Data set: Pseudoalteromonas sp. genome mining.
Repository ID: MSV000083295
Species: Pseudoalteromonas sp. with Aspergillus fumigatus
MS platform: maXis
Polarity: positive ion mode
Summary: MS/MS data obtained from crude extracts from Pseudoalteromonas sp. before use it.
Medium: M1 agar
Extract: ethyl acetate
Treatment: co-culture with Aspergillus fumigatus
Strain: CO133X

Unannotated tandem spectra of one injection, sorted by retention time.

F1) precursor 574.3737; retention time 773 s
[102.1258 510]|[115.0732 214]|[133.0874 190]|[157.1198 999]|[215.1618 401]|
[264.1766 192]|[289.1664 176]|[325.2220 177]|[339.2425 428]|[353.2601 394]|
[372.2493 168]|[423.3289 163]|[429.2803 404]|[447.2928 205]|[572.0372 897]|
[572.3124 195]|[572.3654 705]|[572.6928 525]

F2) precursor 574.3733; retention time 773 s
[101.0706 256]|[157.1213 663]|[158.1227 259]|[215.1595 622]|[273.2103 185]|
[295.1836 253]|[331.2053 245]|[339.2417 335]|[353.2578 596]|[429.2792 561]|
[430.2746 228]|[527.3473 275]|[528.3940 169]|[553.8606 229]|[557.4041 184]|
[572.0302 288]|[572.3694 999]|[572.7183 249]

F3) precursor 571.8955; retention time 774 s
[99.0788 173]|[115.0740 170]|[157.1195 999]|[158.1210 176]|[215.1613 140]|
[221.1452 150]|[273.1606 157]|[353.2245 250]|[353.2569 284]|[354.2614 242]|
[424.3298 193]|[429.2884 258]|[507.3625 136]|[553.3542 205]|[554.3695 161]|
[564.3870 146]|[569.2969 158]|[570.3948 177]

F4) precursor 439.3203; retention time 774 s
[97.0851 138]|[136.1104 370]|[193.1792 150]|[207.1900 155]|[232.1682 87]|
[311.2503 161]|[325.2335 202]|[339.2411 999]|[340.2371 99]|[351.2273 89]|
[353.2607 493]|[354.2550 160]|[367.2743 97]|[393.3267 117]|[421.3185 942]|
[422.3239 181]|[423.3237 98]|[437.2598 136]

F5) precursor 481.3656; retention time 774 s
[97.0882 79]|[136.1100 137]|[192.1712 42]|[206.1890 67]|[207.1947 90]|
[208.2014 52]|[220.2037 68]|[222.2188 49]|[239.1177 49]|[260.1991 38]|
[339.2403 97]|[351.2429 54]|[353.2581 131]|[365.2553 48]|[421.3220 38]|
[463.3690 999]|[464.3704 441]|[465.3661 44]

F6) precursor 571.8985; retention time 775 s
[115.0726 253]|[157.1193 999]|[175.1263 193]|[205.1351 135]|[215.1625 232]|
[216.1649 191]|[235.1582 138]|[273.1641 150]|[291.2186 172]|[312.2582 128]|
[313.2006 131]|[331.1955 193]|[339.2419 238]|[353.2300 150]|[429.2726 153]|
[557.3769 163]|[569.3247 304]|[569.3891 363]

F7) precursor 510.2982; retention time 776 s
[97.0873 184]|[128.0473 697]|[130.0625 999]|[131.0662 131]|[136.1087 167]|
[156.0410 994]|[221.2148 206]|[260.2015 99]|[337.2631 332]|[338.2625 139]|
[339.2495 106]|[353.2564 981]|[354.2585 204]|[363.2496 173]|[365.1480 415]|
[366.1668 169]|[492.3051 956]|[493.3002 408]

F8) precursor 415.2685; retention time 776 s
[142.0565 233]|[165.1576 207]|[173.1356 333]|[180.0838 204]|[213.1618 248]|
[222.1010 202]|[234.1032 262]|[235.1442 199]|[237.1435 240]|[291.1681 532]|
[293.1795 233]|[301.1390 221]|[336.2303 556]|[341.2808 199]|[365.2558 231]|
[381.2875 909]|[382.2852 695]|[413.2828 999]

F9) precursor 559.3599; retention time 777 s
[100.0746 22]|[170.0786 88]|[227.1249 24]|[266.2467 330]|[267.2541 111]|
[292.2180 41]|[301.2032 57]|[310.2342 632]|[311.2403 133]|[312.2382 22]|
[394.3361 23]|[410.3249 999]|[411.3284 301]|[412.2993 23]|[412.3450 37]|
[487.3351 24]|[517.2966 28]|[559.3531 29]

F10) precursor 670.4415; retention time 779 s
[117.0881 732]|[175.1315 742]|[186.1213 533]|[233.1732 676]|[255.1516 430]|
[279.1142 700]|[281.1362 315]|[291.2106 381]|[339.2457 638]|[353.2401 269]|
[356.1373 999]|[389.2492 520]|[413.2671 471]|[633.4612 658]|[634.4660 325]|
[667.3682 272]|[667.4473 572]|[668.4304 356]

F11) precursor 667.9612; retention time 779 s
[117.0892 740]|[157.1000 189]|[175.1292 999]|[186.1194 453]|[233.1710 216]|
[275.1343 338]|[279.1567 273]|[291.2119 183]|[349.2509 207]|[356.1371 585]|
[389.2527 387]|[413.2672 644]|[429.2844 195]|[487.3309 194]|[545.3470 196]|
[633.4606 332]|[665.4348 385]|[665.4694 284]

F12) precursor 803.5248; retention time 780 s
[171.0039 16]|[189.0147 17]|[301.1396 103]|[302.1414 22]|[413.2646 999]|
[414.2677 246]|[415.2720 37]

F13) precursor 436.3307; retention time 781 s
[136.1105 511]|[137.1279 102]|[138.0886 121]|[149.0206 444]|[149.0440 101]|
[162.0906 120]|[179.1682 95]|[192.1771 129]|[218.1541 90]|[246.1835 110]|
[311.2122 148]|[324.2194 118]|[325.2239 233]|[339.2440 351]|[353.2558 909]|
[390.2443 147]|[393.2919 127]|[421.3197 999]

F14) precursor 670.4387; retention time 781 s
[117.0895 779]|[175.1310 999]|[186.1234 710]|[233.1719 778]|[235.1824 211]|
[291.2157 463]|[313.1955 370]|[389.2496 278]|[447.2858 342]|[563.3820 304]|
[564.3807 251]|[603.4053 322]|[621.4148 210]|[633.4547 207]|[667.3709 234]|
[667.4211 342]|[668.3643 213]|[668.4536 219]

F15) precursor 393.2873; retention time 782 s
[98.0609 24]|[122.0306 26]|[126.0994 23]|[141.8981 22]|[149.0222 999]|
[150.0245 109]|[162.1284 27]|[167.0344 43]|[196.1355 21]|[224.1090 23]|
[259.2439 25]|[281.1750 51]|[349.2047 26]|[350.1945 24]|[357.0984 26]|
[366.2599 22]|[391.2124 21]|[391.3373 26]

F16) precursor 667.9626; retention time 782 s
[117.0887 640]|[175.1304 999]|[186.1202 140]|[215.1422 146]|[233.1693 314]|
[291.2159 540]|[292.2231 149]|[313.1998 128]|[331.2041 167]|[349.2535 150]|
[371.2395 183]|[389.2524 126]|[447.2950 186]|[621.4195 182]|[633.4661 197]|
[665.4344 164]|[665.4863 144]|[666.4510 232]

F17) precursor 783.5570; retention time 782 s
[115.1088 136]|[117.0882 150]|[173.1497 999]|[185.1312 108]|[214.1529 259]|
[231.1939 277]|[233.1777 114]|[347.2780 135]|[371.2457 104]|[393.2958 431]|
[413.2720 186]|[447.2907 122]|[679.4527 116]|[780.4860 112]|[780.5380 152]|
[781.1953 217]|[781.5070 110]|[783.5527 256]

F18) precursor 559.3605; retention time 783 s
[170.0789 76]|[264.2285 30]|[266.2461 335]|[267.2491 49]|[282.2402 14]|
[292.2256 19]|[310.2360 606]|[311.2396 128]|[312.2419 14]|[382.3308 20]|
[410.3251 999]|[411.3291 255]|[412.3328 39]

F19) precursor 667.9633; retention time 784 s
[117.0877 947]|[175.1308 999]|[186.1232 294]|[233.1755 782]|[291.2135 665]|
[314.2049 229]|[339.2379 240]|[353.2485 267]|[389.2516 343]|[447.2953 321]|
[505.3257 329]|[563.3759 508]|[621.4173 229]|[633.4705 274]|[664.7540 276]|
[665.3684 209]|[665.4191 224]|[665.4732 264]

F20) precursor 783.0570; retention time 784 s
[115.1082 375]|[117.0899 314]|[124.0799 178]|[173.1502 999]|[175.1294 324]|
[185.1313 231]|[214.1550 276]|[231.1933 682]|[233.1759 233]|[243.1707 198]|
[289.2300 183]|[438.7934 207]|[505.3328 177]|[621.4205 220]|[779.5278 178]|
[780.5228 277]|[781.1906 373]|[781.5440 254]

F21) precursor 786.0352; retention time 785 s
[117.0924 404]|[133.0818 241]|[146.0895 278]|[173.1538 999]|[174.1541 210]|
[185.1352 267]|[214.1534 535]|[231.1963 405]|[233.1806 392]|[277.2183 207]|
[371.2372 422]|[389.2596 277]|[447.2908 221]|[783.0658 351]|[783.1992 387]|
[783.5161 792]|[784.1984 267]|[784.5186 325]

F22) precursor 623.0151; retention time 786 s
[193.0035 74]|[269.9313 125]|[287.9394 83]|[331.9479 133]|[351.9617 111]|
[353.2530 97]|[393.9791 114]|[413.9767 161]|[415.9670 169]|[455.9828 81]|
[475.9888 381]|[477.9895 315]|[478.9867 113]|[540.0028 999]|[558.0150 335]|
[620.7438 158]|[621.0673 578]|[621.4093 272]

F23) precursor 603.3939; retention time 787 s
[151.1128 289]|[157.1220 472]|[177.1101 719]|[203.1229 264]|[286.2162 268]|
[311.2004 336]|[339.2456 392]|[353.2606 413]|[391.2725 390]|[409.2771 289]|
[429.2892 308]|[586.3962 320]|[587.4449 313]|[601.4280 651]|[601.4662 775]|
[601.4921 999]|[601.5468 369]|[601.7169 266]

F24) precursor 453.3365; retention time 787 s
[110.0936 128]|[136.1104 274]|[150.1284 125]|[179.1634 115]|[192.1668 135]|
[193.1837 208]|[221.2083 112]|[252.1229 102]|[297.2290 110]|[311.2143 171]|
[325.2260 758]|[326.2299 296]|[339.2413 519]|[340.2421 130]|[353.2557 293]|
[435.3329 999]|[436.3404 445]|[437.3495 121]

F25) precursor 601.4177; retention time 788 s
[115.0715 301]|[117.0909 340]|[157.1195 999]|[173.0917 192]|[174.0798 170]|
[215.1624 824]|[233.1735 253]|[255.1594 183]|[313.1883 193]|[331.2126 199]|
[346.2104 195]|[353.2417 416]|[371.2413 250]|[411.2674 169]|[429.2848 180]|
[564.3859 195]|[598.4015 279]|[599.4166 484]

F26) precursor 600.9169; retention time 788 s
[115.0754 131]|[157.1202 999]|[158.1253 238]|[171.0207 153]|[177.1081 137]|
[215.1622 411]|[233.1700 226]|[339.2381 201]|[353.2485 179]|[391.2701 198]|
[429.2753 460]|[430.2922 125]|[469.3179 154]|[487.3228 136]|[553.3712 140]|
[563.3804 130]|[585.3913 170]|[599.3243 182]

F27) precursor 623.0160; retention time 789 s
[207.1930 87]|[289.9368 184]|[331.9525 98]|[393.9706 317]|[413.9710 99]|
[415.9670 157]|[416.9550 165]|[435.3273 137]|[455.9911 150]|[457.9785 157]|
[475.9983 256]|[477.9865 346]|[540.0065 999]|[541.0131 93]|[558.0129 294]|
[620.7355 219]|[621.0738 334]|[621.4010 172]

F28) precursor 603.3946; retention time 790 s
[99.0766 137]|[115.0735 290]|[157.1208 999]|[177.1128 177]|[215.1622 282]|
[216.1718 94]|[295.1844 103]|[353.2417 243]|[371.2344 137]|[372.2367 143]|
[411.2703 148]|[429.2805 227]|[487.3241 95]|[554.3687 98]|[582.3883 124]|
[582.8941 101]|[601.3785 159]|[601.4832 231]

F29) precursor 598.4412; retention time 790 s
[115.0714 259]|[117.0874 289]|[157.1194 999]|[158.1245 167]|[159.1330 116]|
[175.1302 114]|[215.1600 380]|[233.1768 181]|[273.2109 158]|[313.1945 124]|
[353.2586 124]|[371.2439 156]|[429.2828 302]|[487.3204 131]|[561.4169 158]|
[596.0650 142]|[596.3815 148]|[598.4415 119]

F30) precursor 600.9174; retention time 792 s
[99.0760 189]|[115.0751 309]|[157.1214 999]|[158.1248 163]|[175.1362 185]|
[215.1586 196]|[233.1759 167]|[295.1855 124]|[353.2261 136]|[371.2344 291]|
[429.2833 189]|[487.3273 169]|[505.3349 133]|[527.3602 140]|[563.3740 146]|
[582.3799 141]|[582.8929 133]|[597.4226 185]

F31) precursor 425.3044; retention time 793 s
[97.0866 109]|[136.1108 364]|[220.2034 64]|[221.2096 130]|[225.0962 49]|
[239.1115 38]|[241.1331 53]|[251.1178 49]|[253.1278 65]|[260.1990 197]|
[261.1993 39]|[339.2373 93]|[352.2431 41]|[353.2576 999]|[354.2598 349]|
[365.2567 56]|[407.3036 617]|[408.3083 174]

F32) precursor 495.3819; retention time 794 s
[96.0824 57]|[110.0960 65]|[136.1101 164]|[150.0903 51]|[206.1893 56]|
[220.2049 79]|[221.2103 81]|[222.2204 100]|[239.1142 69]|[256.1682 55]|
[339.2412 138]|[351.2457 55]|[353.2593 102]|[435.3332 123]|[449.3907 65]|
[463.3657 60]|[477.3804 999]|[478.3829 390]

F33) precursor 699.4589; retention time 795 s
[117.0898 605]|[133.0887 265]|[175.1295 999]|[186.1242 640]|[233.1737 274]|
[244.1666 291]|[313.1937 303]|[339.2389 206]|[355.0666 336]|[371.0967 268]|
[487.3190 281]|[505.3326 199]|[545.3613 248]|[629.2506 493]|[631.4406 244]|
[633.4318 592]|[696.4600 313]|[697.3334 409]

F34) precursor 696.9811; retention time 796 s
[117.0876 519]|[146.0905 218]|[157.1008 216]|[175.1347 482]|[177.1085 251]|
[186.1241 471]|[215.1492 215]|[233.1723 999]|[291.2121 531]|[339.2451 253]|
[371.2433 255]|[397.2486 208]|[629.2490 254]|[631.2520 240]|[631.4187 333]|
[659.4738 204]|[694.4495 350]|[695.4326 293]

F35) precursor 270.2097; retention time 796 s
[98.0589 56]|[112.0768 21]|[126.0883 32]|[140.1052 199]|[166.0824 20]|
[167.1169 163]|[168.0997 315]|[169.0855 36]|[179.1139 29]|[185.1280 19]|
[193.1251 31]|[207.1477 143]|[208.1484 19]|[224.1216 26]|[225.1577 999]|
[226.1413 169]|[226.1585 164]|[268.2029 22]

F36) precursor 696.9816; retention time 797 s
[117.0903 675]|[175.1292 905]|[186.1226 852]|[215.1420 420]|[233.1755 900]|
[244.1633 285]|[291.2136 999]|[311.2880 503]|[313.1966 341]|[356.1397 274]|
[371.2368 235]|[505.3336 392]|[545.3612 205]|[629.2501 197]|[630.2525 319]|
[631.2549 381]|[679.4556 205]|[694.4467 346]

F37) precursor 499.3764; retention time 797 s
[97.0874 134]|[100.0728 152]|[136.1097 417]|[146.0577 145]|[207.1950 539]|
[221.2075 138]|[258.1799 420]|[325.2198 136]|[339.2418 999]|[340.2443 233]|
[341.2610 116]|[353.2573 550]|[354.2580 125]|[357.2529 358]|[358.2575 120]|
[371.2679 235]|[463.3678 694]|[464.3701 332]

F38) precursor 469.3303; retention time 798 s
[134.0569 81]|[136.1094 288]|[221.2087 140]|[224.2374 157]|[260.1969 165]|
[264.1261 81]|[265.1322 113]|[335.2465 99]|[349.2664 163]|[350.2682 103]|
[353.2565 999]|[354.2621 212]|[377.2567 916]|[378.2598 249]|[379.2690 87]|
[395.2674 331]|[451.3322 396]|[452.3382 136]

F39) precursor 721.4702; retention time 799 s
[161.1144 308]|[165.1264 191]|[219.1602 258]|[233.1718 167]|[263.2315 232]|
[277.2120 999]|[295.2259 226]|[313.1927 292]|[314.1947 181]|[321.2398 314]|
[339.2357 167]|[350.1628 166]|[615.4587 441]|[616.4639 204]|[651.4355 353]|
[687.4117 627]|[688.4117 166]|[705.4571 196]

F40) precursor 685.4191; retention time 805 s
[219.1119 131]|[295.2366 178]|[318.2434 147]|[353.2555 155]|[496.2716 178]|
[497.2881 165]|[501.1151 119]|[608.3914 207]|[615.4544 136]|[625.2464 127]|
[627.2520 403]|[628.2521 252]|[629.2610 999]|[630.2648 200]|[631.2651 227]|
[665.4672 137]|[682.2872 149]|[683.4704 177]

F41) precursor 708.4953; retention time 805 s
[95.0863 96]|[292.1898 136]|[312.2904 121]|[333.1938 109]|[353.2470 108]|
[439.2111 132]|[495.2614 862]|[496.2676 416]|[551.3297 999]|[552.3279 368]|
[553.3394 105]|[607.3878 689]|[608.3935 410]|[629.2614 181]|[663.4516 694]|
[664.4590 371]|[670.1066 105]|[705.4636 93]

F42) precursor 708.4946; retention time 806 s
[101.0721 43]|[109.0960 68]|[277.2082 68]|[293.1896 64]|[380.7244 44]|
[439.2029 79]|[495.2669 786]|[496.2681 272]|[497.2759 59]|[551.3290 999]|
[552.3285 154]|[553.3375 73]|[607.3903 772]|[608.3987 368]|[609.3864 46]|
[663.4513 446]|[664.4573 354]|[665.4675 81]

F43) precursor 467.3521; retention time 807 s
[136.1112 175]|[150.1259 66]|[206.1881 56]|[207.1999 158]|[208.2072 57]|
[246.1797 57]|[251.1082 63]|[325.2225 290]|[326.2334 67]|[338.2776 62]|
[339.2429 999]|[340.2480 241]|[341.2495 64]|[351.2396 60]|[353.2584 70]|
[449.3517 549]|[450.3532 298]|[451.3624 57]

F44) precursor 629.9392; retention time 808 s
[115.0743 463]|[117.0876 235]|[157.1197 999]|[158.1273 175]|[177.1094 170]|
[215.1608 283]|[285.0046 157]|[331.2451 155]|[355.0661 225]|[371.2404 209]|
[411.2852 128]|[429.2785 279]|[487.3124 127]|[611.4295 134]|[627.2647 190]|
[627.9163 163]|[628.1730 178]|[628.2682 140]

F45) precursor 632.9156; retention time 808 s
[116.0770 134]|[157.1206 999]|[177.1183 212]|[215.1659 331]|[233.1730 138]|
[255.1539 147]|[313.1893 165]|[353.2332 135]|[371.2382 270]|[429.2787 321]|
[469.3201 150]|[599.4631 196]|[611.0668 226]|[622.4162 144]|[630.2499 164]|
[630.4208 178]|[631.2463 444]|[631.4143 569]

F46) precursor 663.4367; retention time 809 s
[284.2307 93]|[439.2013 471]|[440.2148 271]|[495.2619 999]|[496.2661 422]|
[497.2672 64]|[551.3243 968]|[552.3344 260]|[607.3934 417]|[608.3933 171]|
[609.3905 73]|[632.4280 192]|[632.9352 201]|[660.4092 58]|[660.4518 70]|
[661.4571 94]|[661.4963 83]|[663.4409 183]

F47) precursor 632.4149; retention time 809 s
[115.0758 331]|[157.1210 999]|[177.1192 178]|[206.1369 230]|[215.1621 314]|
[225.0540 149]|[233.1762 184]|[295.1895 235]|[353.2627 203]|[371.2393 131]|
[429.2765 179]|[469.3194 155]|[487.3203 275]|[585.3849 169]|[611.8838 127]|
[621.4088 168]|[630.2355 147]|[630.4349 142]

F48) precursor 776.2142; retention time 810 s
[149.0430 96]|[223.0621 270]|[225.0423 100]|[266.9985 162]|[281.0479 189]|
[285.0079 185]|[297.0807 83]|[299.0603 382]|[341.0170 219]|[355.0688 999]|
[356.0687 315]|[357.0693 204]|[359.0278 270]|[371.1010 250]|[372.1006 122]|
[373.0911 74]|[429.0897 207]|[445.1212 74]

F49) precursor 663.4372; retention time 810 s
[134.0833 64]|[354.2581 68]|[383.1397 91]|[439.2003 547]|[440.2124 169]|
[495.2647 999]|[496.2727 218]|[551.3232 668]|[552.3273 280]|[553.3478 62]|
[607.3904 262]|[608.4084 118]|[625.3868 68]|[632.4365 217]|[632.9293 111]|
[660.4344 102]|[661.4500 125]|[663.4468 142]

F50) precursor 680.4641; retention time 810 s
[339.2419 54]|[356.1372 50]|[383.1368 43]|[439.2004 162]|[495.2662 999]|
[496.2705 281]|[551.3313 836]|[552.3257 285]|[553.3333 73]|[607.3935 627]|
[608.4004 331]|[609.3964 59]|[615.0870 43]|[663.4535 506]|[664.4588 173]|
[665.4530 49]|[677.4406 60]|[678.4389 56]

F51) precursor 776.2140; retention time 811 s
[223.0629 454]|[225.0399 177]|[266.9972 118]|[281.0510 337]|[285.0104 236]|
[297.0822 87]|[299.0608 456]|[300.0613 110]|[341.0173 316]|[355.0676 999]|
[356.0703 294]|[357.0656 151]|[359.0285 367]|[360.0239 100]|[371.0991 302]|
[415.0383 85]|[429.0897 222]|[430.0905 150]

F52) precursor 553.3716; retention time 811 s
[99.1196 449]|[150.0905 300]|[165.1228 297]|[177.1145 384]|[221.2043 322]|
[223.0526 529]|[224.0049 384]|[255.1505 291]|[299.0599 681]|[339.2495 548]|
[353.2566 820]|[355.0716 736]|[356.0679 312]|[454.3543 362]|[489.3455 393]|
[535.4147 415]|[550.6213 820]|[551.6250 999]

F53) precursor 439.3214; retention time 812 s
[97.0889 76]|[123.1034 45]|[132.0428 36]|[136.0693 46]|[136.1101 107]|
[149.0829 40]|[150.1279 40]|[190.1144 57]|[221.2116 68]|[232.2051 38]|
[260.2004 184]|[282.2181 38]|[325.2671 40]|[353.2578 999]|[354.2599 336]|
[355.2676 41]|[421.3203 469]|[422.3266 144]

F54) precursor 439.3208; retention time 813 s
[97.0879 84]|[130.0672 57]|[136.1101 267]|[137.1164 62]|[150.0887 76]|
[150.1243 78]|[188.0985 58]|[193.1811 48]|[220.2057 59]|[221.2112 226]|
[240.1211 48]|[260.1982 162]|[353.2576 999]|[354.2598 351]|[355.2576 46]|
[365.2580 58]|[421.3195 557]|[422.3218 150]

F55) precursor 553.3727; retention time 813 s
[109.0939 563]|[191.1431 460]|[270.2175 370]|[289.2785 378]|[297.0802 393]|
[297.2869 417]|[299.0630 535]|[311.8605 374]|[339.2253 649]|[341.2286 448]|
[353.2584 999]|[355.0659 889]|[371.1031 444]|[371.2419 480]|[399.2667 393]|
[550.6216 940]|[551.2052 425]|[551.6359 519]

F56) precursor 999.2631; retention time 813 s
[223.0628 256]|[281.0534 193]|[285.0095 190]|[286.0073 121]|[299.0588 259]|
[341.0168 292]|[355.0705 999]|[356.0684 678]|[357.0661 225]|[359.0287 285]|
[360.0262 117]|[371.0990 660]|[372.1038 236]|[429.0890 406]|[430.0846 194]|
[431.0884 111]|[445.1187 238]|[503.1102 123]

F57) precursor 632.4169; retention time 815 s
[157.1162 934]|[189.0516 342]|[215.1653 589]|[224.0599 372]|[301.0555 339]|
[318.1217 362]|[339.2412 427]|[371.2267 366]|[389.2420 427]|[409.2705 427]|
[485.2988 352]|[517.1246 444]|[577.3173 427]|[629.2736 362]|[629.4775 562]|
[630.0731 484]|[630.2363 430]|[630.4082 999]

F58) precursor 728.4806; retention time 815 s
[117.0896 218]|[175.1314 223]|[186.1207 168]|[215.1413 94]|[233.1721 175]|
[389.2466 142]|[447.2958 112]|[525.3386 100]|[679.4427 130]|[685.4319 999]|
[686.4362 721]|[687.4359 164]|[725.2840 91]|[725.3472 94]|[725.4012 88]|
[725.4691 127]|[726.3558 115]|[726.5153 128]

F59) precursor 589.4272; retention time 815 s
[119.0880 275]|[125.0779 221]|[139.1460 209]|[148.0290 211]|[196.2054 249]|
[277.0886 219]|[279.1475 259]|[310.3075 390]|[325.2596 209]|[333.1983 252]|
[335.2161 999]|[339.2389 531]|[353.2610 388]|[361.2200 204]|[362.2247 242]|
[566.6982 273]|[587.4487 397]|[587.5458 562]

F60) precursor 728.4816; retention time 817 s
[117.0900 338]|[175.1303 246]|[177.1112 106]|[186.1214 182]|[191.1023 104]|
[233.1716 490]|[244.1680 113]|[291.2195 208]|[349.2453 106]|[353.2585 144]|
[447.3053 193]|[545.3651 138]|[685.4370 999]|[686.4329 743]|[688.4436 100]|
[725.3712 276]|[726.3619 178]|[726.4901 136]
